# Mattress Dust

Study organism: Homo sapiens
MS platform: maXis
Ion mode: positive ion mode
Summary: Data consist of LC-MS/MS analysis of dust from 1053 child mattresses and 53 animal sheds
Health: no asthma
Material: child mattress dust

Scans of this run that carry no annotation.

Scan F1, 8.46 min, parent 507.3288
(507.3289 100)
(429.3202 11)
(421.2158 3)
(430.3215 3)
(200.1030 2)
(381.1891 2)
(133.0866 2)
(422.2210 2)
(144.0799 1)

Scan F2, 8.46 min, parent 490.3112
(490.3109 100)
(401.1671 9)
(133.0879 8)
(144.0770 7)
(419.1735 6)
(487.2356 6)
(177.1118 6)
(487.3109 5)

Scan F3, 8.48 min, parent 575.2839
(575.2834 100)
(455.3326 12)
(495.3227 4)
(456.3386 2)
(573.4031 2)
(496.3300 1)
(457.3321 1)

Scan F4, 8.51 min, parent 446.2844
(446.2834 100)
(443.7800 8)
(443.2780 7)
(443.3315 6)

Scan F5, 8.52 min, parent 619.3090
(619.3096 100)
(499.3594 6)
(500.3643 2)
(539.3501 2)
(501.3676 1)
(616.4520 1)
(142.9387 1)

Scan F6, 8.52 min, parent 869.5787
(869.5773 100)
(575.2795 4)

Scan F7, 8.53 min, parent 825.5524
(825.5543 100)

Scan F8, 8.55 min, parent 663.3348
(663.3357 100)
(543.3885 3)
(544.3862 1)
(563.4053 1)
(177.1110 1)

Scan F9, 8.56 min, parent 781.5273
(781.5283 100)
(781.9020 1)

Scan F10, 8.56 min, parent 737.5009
(737.5016 100)
(737.3869 1)

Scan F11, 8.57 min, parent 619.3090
(619.3093 100)
(499.3596 7)
(500.3593 4)
(539.3557 3)
(177.1143 2)

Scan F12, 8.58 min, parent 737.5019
(737.5017 100)

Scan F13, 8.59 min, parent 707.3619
(707.3608 100)
(587.4135 3)
(607.4306 2)
(133.0834 1)
(588.4101 1)

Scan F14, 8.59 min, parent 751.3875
(751.3876 100)
(650.4478 2)
(651.4533 2)
(693.4723 1)

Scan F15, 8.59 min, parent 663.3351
(663.3357 100)
(184.0732 19)
(543.3894 7)

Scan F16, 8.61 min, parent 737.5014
(737.5010 100)

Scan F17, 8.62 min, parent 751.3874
(751.3865 100)
(751.5140 39)

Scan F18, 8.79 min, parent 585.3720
(585.3713 100)
(133.0858 5)
(144.0763 4)
(333.1895 3)
(177.1116 3)
(166.0879 3)
(289.1606 2)
(582.3603 2)
(377.2131 2)
(583.3640 2)
(334.1964 2)

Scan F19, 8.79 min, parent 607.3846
(607.3829 100)
(605.4226 57)
(282.2781 26)
(283.2835 11)
(177.1139 5)
(133.0870 5)
(166.0917 4)

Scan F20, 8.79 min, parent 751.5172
(751.5168 100)

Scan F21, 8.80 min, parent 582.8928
(144.0763 100)
(133.0858 92)
(377.2114 67)
(333.1861 61)
(166.0885 50)
(177.1118 49)
(289.1572 38)

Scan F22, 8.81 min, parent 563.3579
(563.3580 100)
(561.3957 21)
(282.2792 7)
(133.0868 4)
(144.0760 3)
(177.1110 3)
(289.1620 2)
(560.3438 2)
(166.0928 2)
(560.8573 2)
(333.1900 1)
(283.2817 1)
(199.0898 1)
(377.2133 1)

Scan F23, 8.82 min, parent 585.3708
(585.3705 100)
(133.0845 5)
(177.1136 4)
(377.2171 4)
(582.8577 3)
(282.2763 3)
(144.0776 3)

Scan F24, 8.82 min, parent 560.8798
(133.0856 100)
(177.1119 96)
(282.2795 95)
(333.1860 90)
(377.2155 47)
(144.0766 42)
(421.2353 33)
(166.0903 32)
(334.1891 29)
(331.1716 24)
(221.1357 23)

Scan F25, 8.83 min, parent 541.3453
(541.3445 100)
(133.0860 3)
(177.1122 3)
(538.3351 3)
(144.0742 2)
(538.8370 2)
(166.0892 2)
(377.2122 2)
(289.1620 1)
(333.1892 1)
(429.2874 1)
(539.3380 1)

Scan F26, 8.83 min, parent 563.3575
(563.3570 100)
(282.2786 23)
(561.3953 16)
(333.1880 4)
(283.2821 3)
(144.0764 3)
(133.0854 2)
(377.2127 2)
(177.1102 2)
(188.1011 2)

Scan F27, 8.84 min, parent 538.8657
(133.0860 100)
(333.1916 77)
(377.2134 54)
(177.1118 48)
(289.1653 32)
(144.0752 30)
(421.2441 30)
(166.0885 29)
(525.2814 29)
(221.1405 26)
(399.2666 22)
(188.1011 22)
(413.2859 21)
(463.2494 18)
(287.1480 16)
(334.1924 16)

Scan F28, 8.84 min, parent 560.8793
(282.2784 100)
(177.1114 68)
(133.0863 54)
(166.0897 51)
(377.2131 50)
(333.1884 29)
(144.0761 27)
(221.1352 27)

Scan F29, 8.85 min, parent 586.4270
(586.4288 100)
(201.1126 3)

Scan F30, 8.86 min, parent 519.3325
(519.3323 100)
(517.3699 13)
(133.0858 3)
(333.1868 2)
(282.2770 2)
(177.1121 2)
(516.3218 2)
(516.8238 2)
(377.2130 1)
(221.1382 1)
(166.0890 1)
(144.0785 1)
(443.3325 1)
(289.1642 1)
(421.2351 1)
(507.2801 1)

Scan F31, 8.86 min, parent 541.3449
(541.3447 100)
(133.0850 4)
(144.0765 3)
(177.1106 2)
(289.1628 2)
(538.8361 2)
(166.0891 2)
(538.3381 2)
(457.2202 1)

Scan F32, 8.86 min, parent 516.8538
(133.0875 100)
(177.1133 82)
(333.1861 79)
(144.0761 76)
(377.2135 61)
(282.2793 52)
(419.2250 50)
(463.2487 41)
(289.1647 39)
(166.0896 33)
(188.1003 27)
(375.1971 26)
(221.1363 24)
(385.2527 23)
(134.0953 22)
(413.2904 20)
(178.1159 20)
(331.1714 20)

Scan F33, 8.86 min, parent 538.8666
(282.2788 100)
(133.0860 59)
(333.1850 58)
(177.1111 51)
(283.2818 38)
(377.2155 35)
(289.1659 32)

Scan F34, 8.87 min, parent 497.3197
(497.3189 100)
(133.0844 6)
(494.8110 3)
(494.3095 3)
(177.1097 3)
(377.2134 3)
(144.0760 3)
(333.1890 2)
(495.3090 2)
(481.2692 2)
(166.0865 2)
(221.1352 2)
(289.1606 2)
(378.2199 1)
(421.2414 1)
(479.2482 1)

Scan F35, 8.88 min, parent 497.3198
(497.3197 100)
(133.0867 5)
(177.1116 3)
(494.8089 3)
(333.1862 2)
(144.0756 2)
(494.3097 2)
(377.2162 2)
(188.1060 2)
(166.0899 1)
(289.1611 1)
(378.2180 1)
(481.2610 1)
(419.2261 1)
(472.7948 1)
(495.3181 1)
(233.0724 1)
(331.1729 1)

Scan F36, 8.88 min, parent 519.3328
(519.3318 100)
(282.2790 25)
(517.3726 11)
(283.2813 7)
(133.0847 4)
(144.0760 3)
(221.1411 3)
(177.1121 2)
(516.3228 2)
(333.1851 2)
(188.1002 2)
(282.1922 2)
(377.2166 2)

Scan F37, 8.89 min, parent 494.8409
(177.1125 100)
(133.0860 93)
(144.0768 62)
(333.1879 59)
(221.1371 52)
(377.2131 48)
(289.1614 42)
(166.0894 34)
(183.2085 32)
(421.2356 30)
(419.2206 30)
(463.2434 27)
(282.2793 25)
(371.2368 23)
(178.1156 21)
(240.1110 21)
(188.1028 21)
(265.1674 19)
(451.2031 19)

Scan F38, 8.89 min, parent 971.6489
(971.6498 100)
(133.0877 4)

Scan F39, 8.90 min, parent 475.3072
(475.3055 100)
(473.3431 11)
(282.2799 8)
(133.0860 5)
(177.1116 3)
(283.2816 3)
(472.2991 3)
(144.0757 3)
(472.8026 2)
(102.0673 2)
(419.2253 2)
(333.1871 2)
(421.2343 1)

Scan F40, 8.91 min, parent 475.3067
(475.3065 100)
(282.2798 6)
(473.3430 6)
(133.0849 4)
(472.8026 3)
(472.2968 3)
(333.1891 2)
(144.0770 2)
(177.1120 2)
(102.0675 1)
(283.2834 1)
(289.1596 1)
(334.1931 1)
(399.2748 1)
(377.2152 1)
(413.2939 1)
(221.1399 1)
(188.1021 1)
(378.2151 1)
(419.2279 1)
(321.1172 1)
